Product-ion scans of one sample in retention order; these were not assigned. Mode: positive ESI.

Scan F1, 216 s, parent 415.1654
171.035 <47>
209.049 <188>
227.060 <608>
228.065 <62>
245.070 <999>
246.072 <100>
263.080 <925>
264.084 <59>
415.164 <88>

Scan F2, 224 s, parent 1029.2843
353.100 <59>
369.065 <350>
370.072 <54>
375.081 <84>
387.077 <999>
388.075 <216>
389.078 <43>
699.174 <818>
700.175 <345>
701.180 <167>

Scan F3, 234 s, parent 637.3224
148.077 <74>
261.128 <61>
287.142 <176>
288.141 <79>
303.134 <177>
305.151 <383>
313.078 <51>
321.145 <342>
324.167 <49>
327.189 <65>
329.154 <68>
333.031 <74>
333.063 <292>
343.122 <53>
343.165 <297>
344.174 <999>
345.179 <190>
371.142 <50>
405.198 <50>
469.255 <138>
470.262 <145>
512.243 <72>
513.250 <67>
533.128 <60>
575.283 <53>
633.849 <160>
634.341 <107>
637.326 <446>

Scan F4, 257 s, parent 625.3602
477.990 <50>
540.006 <136>
558.016 <41>
622.029 <999>
623.032 <243>

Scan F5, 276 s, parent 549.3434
299.177 <424>
300.184 <999>
301.189 <222>
302.191 <48>
424.263 <139>
425.269 <246>
426.272 <55>
549.342 <323>

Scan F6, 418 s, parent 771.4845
137.058 <56>
181.080 <35>
237.114 <39>
771.485 <999>

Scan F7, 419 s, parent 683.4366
123.042 <47>
137.058 <36>
181.082 <58>
183.064 <32>
197.078 <42>
209.080 <41>
232.064 <30>
255.128 <30>
325.160 <33>
341.160 <35>
369.191 <32>
683.432 <999>

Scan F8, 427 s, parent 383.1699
109.099 <460>
121.067 <999>
123.042 <976>
137.060 <534>
164.080 <676>
175.146 <437>
179.074 <431>
179.103 <585>
181.081 <471>
195.099 <760>
209.081 <443>
211.097 <511>
237.104 <823>
255.118 <568>
267.118 <471>
293.176 <449>
311.146 <494>

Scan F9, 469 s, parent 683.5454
123.043 <158>
165.091 <63>
209.080 <55>
226.957 <56>
235.126 <67>
237.111 <71>
251.091 <62>
261.080 <66>
269.131 <64>
277.140 <56>
279.124 <51>
295.147 <69>
353.212 <83>
353.267 <999>
354.270 <249>
355.272 <88>
369.185 <55>
381.183 <51>
441.231 <54>

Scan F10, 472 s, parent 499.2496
123.043 <626>
135.081 <271>
137.055 <322>
138.062 <241>
163.074 <429>
179.069 <467>
179.104 <368>
181.085 <664>
195.098 <330>
197.077 <494>
223.090 <271>
235.134 <193>
237.112 <999>
239.088 <215>
251.130 <368>
252.132 <228>
253.109 <352>
293.132 <269>
295.155 <205>
309.171 <221>
311.146 <365>
369.196 <205>
497.234 <271>
497.280 <325>
499.254 <213>

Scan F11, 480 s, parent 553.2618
123.044 <139>
177.089 <61>
179.068 <48>
181.086 <77>
193.082 <70>
195.097 <85>
207.100 <40>
209.080 <50>
222.124 <39>
241.777 <39>
265.106 <48>
267.117 <44>
293.142 <64>
293.178 <47>
295.147 <62>
303.137 <43>
307.148 <41>
311.149 <47>
323.143 <52>
550.621 <59>
551.271 <113>
551.366 <58>
551.639 <69>
553.258 <999>

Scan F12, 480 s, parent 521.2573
97.068 <42>
123.043 <88>
177.087 <43>
181.086 <49>
195.104 <41>
205.085 <47>
215.034 <38>
351.138 <60>
351.181 <41>
449.266 <65>
462.256 <51>
463.250 <45>
493.258 <68>
519.260 <108>
521.257 <999>

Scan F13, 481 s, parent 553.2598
121.062 <43>
123.043 <135>
137.058 <59>
165.056 <57>
175.149 <40>
179.068 <54>
179.106 <36>
181.083 <93>
183.063 <45>
193.087 <122>
195.097 <70>
197.081 <45>
209.077 <57>
224.100 <36>
237.112 <94>
238.116 <45>
255.118 <36>
265.146 <54>
311.151 <55>
323.145 <41>
419.182 <47>
479.259 <37>
550.630 <41>
551.273 <75>
551.355 <53>
553.257 <999>

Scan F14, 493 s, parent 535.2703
123.043 <16>
123.083 <11>
179.068 <18>
183.065 <13>
195.099 <20>
209.081 <18>
211.098 <18>
237.111 <10>
251.126 <18>
282.286 <17>
293.213 <13>
363.216 <10>
420.221 <10>
461.233 <16>
462.243 <12>
463.292 <35>
476.255 <36>
477.259 <11>
506.237 <14>
507.281 <20>
520.241 <12>
533.372 <11>
535.271 <999>

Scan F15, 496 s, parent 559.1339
119.086 <39>
123.041 <51>
158.964 <34>
179.071 <30>
181.083 <59>
197.080 <81>
209.081 <55>
237.109 <75>
239.128 <40>
251.123 <56>
253.104 <45>
253.136 <34>
267.119 <47>
295.153 <54>
297.166 <40>
301.057 <32>
301.217 <29>
309.138 <33>
309.159 <42>
311.146 <36>
313.163 <38>
557.230 <29>
557.381 <33>
559.131 <999>

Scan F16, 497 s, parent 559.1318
123.042 <154>
151.075 <25>
179.071 <35>
181.086 <64>
195.101 <61>
197.081 <75>
209.080 <45>
211.093 <26>
219.101 <24>
221.122 <28>
223.096 <41>
235.132 <29>
237.109 <64>
249.069 <35>
249.105 <27>
253.109 <26>
255.125 <30>
295.155 <44>
301.060 <24>
309.170 <29>
313.163 <26>
355.069 <30>
357.067 <34>
557.294 <42>
559.131 <999>

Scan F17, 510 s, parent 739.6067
121.061 <46>
123.042 <142>
123.082 <84>
137.061 <74>
197.080 <75>
205.046 <66>
211.094 <59>
237.110 <66>
253.107 <45>
269.137 <62>
295.152 <67>
311.149 <168>
323.140 <69>
325.166 <56>
367.175 <75>
381.190 <91>
381.300 <999>
382.305 <144>
383.176 <46>
385.185 <49>
385.237 <46>
391.203 <50>
737.399 <75>

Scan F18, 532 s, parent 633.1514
123.042 <63>
137.057 <32>
181.084 <55>
193.083 <22>
195.099 <55>
197.078 <61>
225.071 <21>
237.109 <41>
251.126 <34>
255.121 <24>
269.137 <27>
271.114 <21>
287.009 <40>
295.152 <29>
301.061 <27>
309.163 <21>
311.147 <25>
313.161 <20>
329.159 <71>
330.165 <29>
337.165 <23>
353.198 <22>
357.064 <42>
361.036 <20>
369.193 <32>
373.093 <22>
631.322 <27>
633.149 <999>

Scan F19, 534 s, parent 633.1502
101.065 <69>
123.043 <136>
137.058 <89>
164.082 <66>
181.084 <199>
191.032 <61>
193.083 <97>
195.103 <86>
198.082 <84>
209.079 <60>
221.112 <73>
223.096 <70>
237.112 <116>
249.106 <63>
251.128 <62>
255.121 <68>
269.137 <105>
295.160 <93>
309.171 <70>
311.148 <72>
323.152 <100>
329.156 <130>
335.186 <77>
351.177 <69>
369.188 <66>
385.180 <68>
631.426 <75>
633.154 <999>

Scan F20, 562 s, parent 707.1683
123.040 <40>
137.060 <28>
181.082 <44>
195.100 <33>
197.078 <66>
197.120 <20>
200.953 <26>
209.077 <32>
216.924 <23>
237.109 <35>
253.141 <24>
255.128 <32>
267.123 <20>
295.152 <32>
299.066 <25>
311.146 <31>
329.158 <46>
351.183 <30>
353.160 <43>
356.069 <33>
361.027 <31>
367.172 <30>
369.190 <22>
381.188 <28>
385.189 <29>
421.247 <22>
705.388 <27>
707.168 <999>

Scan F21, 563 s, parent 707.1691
123.041 <60>
179.067 <45>
179.103 <27>
181.084 <32>
184.890 <28>
193.085 <27>
195.101 <60>
197.078 <32>
209.079 <46>
211.094 <39>
237.110 <59>
239.093 <29>
253.104 <31>
255.120 <50>
269.140 <35>
281.135 <28>
283.118 <42>
293.141 <42>
295.146 <32>
299.146 <28>
311.148 <72>
329.157 <59>
330.166 <28>
341.159 <38>
356.071 <29>
369.191 <29>
385.179 <28>
707.168 <999>

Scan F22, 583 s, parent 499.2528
121.062 <211>
123.042 <866>
137.058 <337>
163.075 <139>
164.079 <211>
165.052 <199>
179.068 <270>
181.085 <467>
193.084 <278>
195.100 <358>
197.078 <230>
207.101 <145>
209.080 <260>
211.096 <145>
223.095 <221>
235.131 <224>
237.110 <999>
251.127 <379>
253.107 <160>
253.141 <183>
255.122 <304>
267.122 <225>
295.151 <330>
309.132 <144>
309.169 <326>
311.147 <196>
369.188 <272>
497.272 <209>

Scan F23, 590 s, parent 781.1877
123.043 <160>
137.058 <111>
138.063 <57>
179.070 <47>
181.087 <56>
209.078 <83>
216.921 <75>
221.119 <52>
223.095 <48>
226.955 <54>
237.116 <48>
251.128 <90>
253.102 <58>
255.121 <75>
267.121 <62>
293.135 <47>
295.149 <64>
311.145 <73>
329.152 <71>
345.157 <51>
369.191 <77>
383.205 <44>
411.204 <46>
425.214 <66>
437.177 <55>
443.226 <49>
779.364 <54>
781.188 <999>

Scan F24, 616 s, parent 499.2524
123.042 <999>
137.060 <364>
158.964 <179>
177.089 <230>
179.070 <396>
181.084 <631>
183.061 <168>
193.086 <471>
195.100 <613>
197.080 <308>
209.079 <430>
221.117 <172>
223.096 <314>
235.130 <378>
237.111 <928>
251.124 <385>
253.107 <159>
255.121 <332>
267.120 <262>
293.175 <214>
295.154 <500>
309.168 <325>
311.144 <197>
325.161 <163>
351.180 <165>
369.187 <239>
497.275 <335>
499.248 <298>

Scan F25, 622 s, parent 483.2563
123.043 <619>
137.059 <199>
139.075 <136>
163.074 <259>
177.088 <249>
179.068 <360>
179.108 <254>
181.085 <482>
183.065 <153>
193.083 <259>
195.100 <561>
209.078 <217>
209.114 <152>
221.116 <167>
223.095 <244>
235.132 <278>
237.110 <999>
251.126 <224>
253.105 <140>
253.138 <155>
255.121 <174>
293.138 <230>
295.153 <531>
309.169 <158>
353.196 <161>
365.196 <156>
481.240 <292>
483.259 <204>

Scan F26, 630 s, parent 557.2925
90.978 <253>
123.042 <904>
137.059 <380>
158.966 <260>
177.089 <427>
179.068 <213>
179.106 <217>
181.085 <697>
193.085 <369>
195.101 <480>
197.080 <433>
209.079 <488>
211.093 <208>
223.091 <273>
226.952 <278>
235.134 <222>
237.109 <999>
251.125 <312>
253.108 <275>
253.144 <242>
255.120 <311>
295.152 <481>
309.171 <332>
311.148 <464>
329.159 <253>
351.179 <222>
367.212 <246>
557.291 <317>

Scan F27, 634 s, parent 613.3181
123.042 <999>
137.058 <413>
179.068 <235>
181.085 <546>
193.085 <182>
195.100 <418>
197.080 <223>
209.079 <191>
216.923 <206>
223.095 <386>
226.951 <228>
237.110 <672>
251.122 <301>
255.122 <299>
267.121 <191>
295.152 <566>
309.169 <210>
311.147 <509>
313.162 <236>
323.148 <307>
325.162 <218>
327.145 <176>
329.158 <411>
337.161 <164>
351.184 <217>
365.197 <210>
611.340 <239>
613.321 <238>

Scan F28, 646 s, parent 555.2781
123.043 <999>
137.058 <338>
158.965 <186>
179.069 <208>
181.085 <395>
193.085 <224>
195.099 <329>
197.078 <180>
209.079 <253>
216.923 <209>
221.117 <221>
223.095 <204>
226.951 <305>
235.130 <229>
237.112 <729>
251.128 <244>
253.142 <231>
255.123 <166>
267.123 <169>
269.135 <178>
295.154 <517>
309.164 <156>
311.149 <401>
325.164 <162>
351.181 <215>
353.198 <179>
553.298 <302>
555.282 <231>

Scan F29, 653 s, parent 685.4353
123.042 <103>
137.058 <65>
179.070 <24>
181.085 <50>
183.066 <23>
193.084 <36>
195.099 <32>
197.078 <60>
209.080 <27>
211.093 <30>
216.922 <37>
226.954 <35>
237.112 <75>
251.126 <40>
253.143 <29>
255.120 <72>
267.121 <26>
295.153 <51>
311.148 <43>
323.147 <39>
325.168 <35>
327.141 <25>
329.157 <46>
341.160 <34>
369.188 <83>
381.188 <39>
683.339 <27>
685.436 <999>

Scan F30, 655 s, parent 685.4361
123.043 <33>
137.057 <46>
158.965 <23>
181.086 <24>
183.064 <20>
193.085 <18>
197.079 <33>
209.079 <27>
216.926 <21>
221.115 <19>
226.955 <18>
237.113 <36>
255.120 <43>
267.122 <25>
307.152 <17>
311.150 <26>
313.163 <25>
323.151 <17>
325.164 <27>
329.158 <31>
341.157 <21>
369.190 <26>
381.189 <25>
383.175 <18>
383.208 <18>
385.185 <31>
683.435 <17>
685.437 <999>

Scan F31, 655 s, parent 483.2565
123.043 <679>
137.059 <250>
163.074 <245>
165.057 <154>
177.088 <202>
179.069 <303>
181.084 <612>
193.084 <360>
195.099 <545>
197.083 <240>
209.079 <350>
221.117 <172>
223.095 <532>
235.131 <460>
237.111 <999>
251.126 <358>
253.107 <235>
253.144 <191>
255.121 <235>
279.161 <157>
293.138 <228>
293.170 <163>
295.152 <639>
351.180 <230>
353.194 <313>
481.249 <176>
481.276 <159>
483.255 <393>

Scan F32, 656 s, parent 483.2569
123.043 <799>
137.058 <300>
163.074 <163>
177.089 <164>
179.068 <331>
179.105 <116>
181.085 <502>
183.063 <130>
193.084 <152>
195.100 <413>
197.082 <178>
209.081 <232>
221.115 <292>
223.095 <217>
235.133 <254>
237.110 <999>
239.090 <148>
251.125 <303>
253.141 <158>
255.117 <137>
267.120 <126>
291.156 <126>
293.136 <148>
295.153 <587>
351.179 <162>
353.196 <219>
481.278 <242>
483.256 <233>

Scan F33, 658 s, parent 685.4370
123.042 <19>
137.058 <8>
158.965 <9>
179.070 <7>
179.108 <8>
181.084 <16>
183.063 <9>
195.100 <17>
197.079 <15>
211.097 <7>
216.926 <10>
223.096 <7>
237.112 <17>
251.123 <8>
255.122 <8>
267.124 <8>
269.135 <7>
295.150 <14>
311.144 <16>
323.145 <12>
325.162 <10>
329.160 <10>
353.158 <7>
369.190 <12>
381.194 <10>
385.182 <8>
683.432 <8>
685.437 <999>

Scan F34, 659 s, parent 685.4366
123.042 <17>
137.059 <17>
163.075 <9>
177.091 <12>
181.082 <16>
183.063 <9>
193.083 <15>
195.100 <11>
197.079 <17>
209.077 <14>
216.920 <11>
223.096 <12>
226.951 <16>
235.133 <11>
237.109 <32>
255.117 <13>
269.138 <10>
295.151 <15>
311.145 <16>
313.163 <9>
323.149 <10>
325.161 <15>
329.156 <18>
351.179 <10>
369.188 <21>
381.191 <18>
385.187 <17>
685.435 <999>

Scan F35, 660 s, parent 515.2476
123.042 <999>
137.059 <487>
165.054 <190>
175.037 <169>
177.087 <158>
179.069 <190>
181.085 <480>
183.063 <195>
193.085 <229>
195.099 <367>
197.080 <546>
209.079 <421>
211.094 <153>
223.096 <257>
235.133 <177>
237.109 <608>
239.087 <175>
251.127 <303>
253.144 <205>
255.121 <299>
267.122 <199>
271.117 <205>
283.116 <159>
295.154 <334>
311.151 <257>
325.165 <216>
385.178 <158>
513.267 <252>

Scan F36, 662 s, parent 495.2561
90.978 <289>
123.043 <414>
137.059 <298>
158.964 <235>
163.074 <182>
165.051 <137>
177.089 <241>
179.070 <307>
181.083 <438>
191.068 <200>
193.084 <461>
195.100 <319>
197.083 <249>
209.081 <319>
223.096 <204>
226.953 <206>
235.094 <206>
235.132 <340>
237.111 <999>
237.148 <138>
251.126 <391>
253.110 <165>
293.138 <178>
295.154 <320>
309.168 <158>
493.237 <204>
493.284 <186>
495.257 <271>

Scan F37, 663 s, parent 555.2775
123.042 <951>
137.058 <488>
177.089 <187>
181.083 <710>
193.087 <257>
195.102 <408>
197.081 <390>
209.079 <245>
211.094 <212>
223.094 <376>
226.951 <208>
235.132 <300>
237.110 <999>
239.090 <209>
251.127 <390>
253.106 <218>
253.142 <184>
255.121 <363>
267.120 <210>
295.117 <173>
295.153 <558>
311.145 <293>
313.164 <171>
325.164 <283>
329.158 <213>
369.189 <202>
427.235 <176>
553.294 <232>

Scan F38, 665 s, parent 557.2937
123.043 <999>
137.057 <324>
158.965 <416>
177.090 <219>
179.105 <260>
181.084 <761>
183.064 <207>
193.083 <293>
195.100 <715>
197.079 <415>
209.079 <293>
223.094 <257>
226.954 <446>
235.132 <349>
237.110 <749>
238.114 <233>
251.126 <367>
253.108 <226>
253.143 <211>
255.119 <398>
295.153 <680>
297.131 <226>
309.167 <277>
311.147 <361>
313.162 <249>
329.162 <217>
555.304 <330>
557.296 <248>

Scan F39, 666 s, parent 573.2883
123.043 <999>
137.059 <582>
179.069 <191>
181.083 <676>
183.063 <204>
193.085 <277>
195.099 <377>
197.080 <423>
209.082 <198>
211.094 <233>
235.130 <237>
237.110 <750>
239.130 <184>
251.126 <207>
253.103 <202>
253.142 <206>
255.119 <302>
267.122 <224>
293.140 <192>
295.152 <291>
311.147 <257>
323.146 <172>
325.167 <213>
327.148 <179>
329.161 <262>
369.190 <196>
441.212 <205>
573.285 <263>

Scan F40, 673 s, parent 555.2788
90.978 <232>
123.043 <999>
137.059 <637>
158.965 <351>
163.073 <257>
177.089 <343>
179.068 <404>
179.106 <320>
181.085 <954>
193.084 <409>
195.101 <515>
197.082 <300>
209.079 <315>
216.924 <232>
223.096 <306>
235.132 <471>
237.112 <737>
251.127 <438>
253.103 <354>
255.119 <241>
267.122 <378>
295.152 <566>
311.146 <337>
323.147 <256>
351.184 <295>
365.196 <277>
369.190 <228>
553.295 <462>

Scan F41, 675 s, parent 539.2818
123.043 <260>
137.060 <71>
163.073 <65>
179.068 <74>
179.107 <74>
181.085 <273>
193.085 <120>
195.102 <121>
197.080 <68>
200.955 <65>
209.079 <93>
235.131 <89>
237.111 <172>
251.124 <75>
255.119 <63>
267.124 <81>
281.297 <150>
282.281 <999>
283.285 <212>
293.140 <72>
295.152 <166>
299.305 <131>
300.308 <82>
309.169 <70>
351.178 <72>
353.196 <117>
537.271 <88>
539.288 <74>

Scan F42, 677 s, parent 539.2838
123.043 <155>
137.057 <40>
179.068 <75>
179.107 <41>
181.084 <145>
193.084 <115>
195.103 <72>
197.079 <69>
200.952 <70>
209.080 <56>
211.094 <48>
223.092 <53>
235.132 <92>
237.110 <158>
251.126 <106>
267.117 <47>
279.120 <51>
281.297 <185>
282.281 <999>
283.283 <177>
293.136 <65>
295.152 <145>
299.307 <248>
311.147 <43>
335.184 <44>
349.165 <44>
537.262 <50>
539.284 <84>

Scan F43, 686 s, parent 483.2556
121.064 <290>
123.042 <756>
137.058 <473>
139.074 <180>
165.054 <177>
177.090 <178>
179.069 <422>
181.086 <695>
193.083 <347>
195.101 <883>
197.079 <334>
209.079 <436>
209.117 <268>
223.093 <289>
235.131 <357>
237.111 <999>
251.126 <255>
253.141 <278>
279.160 <171>
293.137 <235>
295.154 <643>
309.169 <172>
311.148 <175>
351.174 <315>
353.194 <302>
481.240 <234>
481.281 <212>
483.257 <480>

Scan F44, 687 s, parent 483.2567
123.043 <669>
177.089 <212>
179.070 <483>
181.084 <500>
193.086 <333>
195.100 <502>
197.079 <245>
209.081 <271>
209.116 <223>
221.117 <177>
223.096 <417>
235.131 <424>
237.111 <999>
249.111 <152>
251.128 <260>
253.141 <187>
255.119 <147>
267.119 <145>
279.157 <156>
293.136 <197>
295.151 <551>
296.158 <229>
309.168 <150>
311.148 <180>
351.178 <223>
481.238 <237>
481.281 <219>
483.256 <378>

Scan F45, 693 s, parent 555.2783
90.979 <270>
123.043 <949>
137.057 <529>
158.964 <484>
177.088 <288>
181.084 <866>
193.086 <369>
195.100 <683>
197.079 <406>
209.081 <567>
223.093 <314>
226.953 <278>
235.132 <427>
237.111 <999>
239.124 <225>
251.124 <340>
253.106 <244>
255.122 <330>
267.120 <320>
293.139 <256>
295.152 <551>
307.154 <242>
309.167 <358>
311.148 <373>
325.160 <290>
365.199 <242>
553.299 <350>
555.275 <316>

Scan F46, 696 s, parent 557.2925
123.043 <996>
137.058 <426>
151.075 <203>
158.964 <425>
177.091 <205>
179.067 <410>
181.085 <999>
193.083 <252>
195.101 <633>
197.079 <371>
209.079 <286>
211.095 <227>
223.098 <214>
226.953 <364>
235.132 <274>
237.112 <907>
251.126 <405>
253.103 <286>
255.121 <420>
267.121 <200>
293.136 <212>
295.154 <510>
309.167 <351>
311.147 <552>
353.191 <224>
369.185 <219>
555.277 <243>
557.291 <356>

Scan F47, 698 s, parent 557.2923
90.978 <240>
123.042 <748>
137.059 <464>
158.965 <329>
177.091 <267>
179.069 <306>
179.108 <254>
181.085 <825>
193.085 <263>
195.099 <707>
197.079 <497>
209.081 <591>
211.093 <280>
223.093 <394>
226.952 <347>
235.129 <311>
237.110 <999>
251.126 <275>
253.142 <244>
255.121 <392>
295.153 <660>
309.169 <292>
311.147 <364>
329.163 <262>
353.198 <341>
555.281 <402>
555.312 <348>
557.294 <558>

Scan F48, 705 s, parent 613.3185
123.043 <999>
137.057 <429>
158.965 <248>
177.088 <213>
179.068 <206>
181.085 <761>
193.082 <308>
195.100 <298>
197.077 <253>
205.045 <182>
209.081 <394>
223.095 <185>
235.131 <201>
237.111 <516>
249.112 <197>
251.126 <389>
253.108 <194>
255.122 <194>
267.121 <201>
293.138 <201>
295.153 <624>
309.164 <226>
311.148 <537>
323.145 <413>
329.159 <387>
353.193 <189>
611.298 <195>
613.316 <266>

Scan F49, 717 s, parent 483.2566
121.063 <193>
123.042 <756>
137.057 <289>
179.070 <458>
179.108 <159>
181.085 <848>
183.062 <161>
193.086 <277>
195.101 <602>
196.104 <199>
197.079 <201>
209.080 <446>
209.114 <197>
221.116 <251>
223.096 <359>
235.131 <387>
237.110 <999>
239.126 <196>
251.125 <430>
253.142 <166>
293.140 <196>
295.153 <679>
296.156 <183>
309.168 <190>
351.179 <184>
353.193 <253>
481.258 <266>
483.252 <300>

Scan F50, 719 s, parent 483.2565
123.042 <734>
137.058 <290>
139.071 <163>
163.073 <207>
165.055 <152>
177.091 <266>
179.069 <327>
181.085 <739>
183.064 <175>
193.084 <351>
195.100 <651>
209.079 <315>
221.118 <136>
223.097 <470>
235.131 <280>
237.109 <999>
238.114 <151>
249.112 <177>
251.129 <302>
255.120 <173>
293.174 <166>
295.152 <645>
296.157 <161>
309.132 <142>
351.176 <242>
353.195 <207>
481.240 <251>
483.252 <341>

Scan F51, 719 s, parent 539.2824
90.977 <225>
123.043 <999>
137.059 <235>
163.072 <205>
179.069 <456>
181.085 <493>
193.084 <350>
195.100 <477>
197.081 <218>
200.952 <256>
209.117 <211>
223.096 <309>
235.132 <369>
237.111 <911>
239.092 <202>
251.125 <263>
252.127 <191>
253.107 <202>
253.141 <241>
267.122 <205>
282.280 <246>
295.153 <789>
323.142 <205>
351.179 <397>
353.195 <257>
537.260 <273>
537.298 <291>
539.279 <305>

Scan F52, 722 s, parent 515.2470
123.042 <999>
137.059 <403>
153.054 <148>
165.055 <181>
175.036 <159>
179.069 <253>
179.105 <174>
181.083 <573>
193.085 <246>
195.100 <485>
197.079 <797>
209.081 <493>
211.094 <150>
223.093 <292>
237.110 <925>
239.093 <140>
251.091 <167>
251.125 <285>
253.104 <181>
255.123 <314>
256.262 <188>
265.105 <148>
269.137 <251>
295.153 <310>
311.148 <413>
325.165 <355>
383.205 <163>
513.266 <187>

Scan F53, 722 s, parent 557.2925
90.978 <310>
123.042 <999>
137.059 <538>
158.965 <530>
177.089 <318>
179.068 <351>
181.084 <923>
183.065 <352>
193.085 <359>
195.101 <909>
197.079 <345>
209.079 <348>
211.095 <333>
223.096 <470>
235.134 <380>
237.111 <941>
239.129 <343>
251.125 <608>
253.104 <364>
255.119 <371>
267.122 <295>
295.152 <962>
309.167 <360>
311.147 <651>
353.198 <305>
367.208 <319>
555.276 <330>
555.314 <356>

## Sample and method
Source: Rhinoceros unicornis
Acquired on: maXis
Study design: Fecal extracts from rhinoceros were analysed by LC-MS/MS before and after fecal microbiota transplant (FMT).
Extract: methanol
Method: maXis C18 UHPLC positive
Material: feces
Data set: SD Zoo - Rhino FMT - Maxis
Tags: Rhino, fecal
Accession: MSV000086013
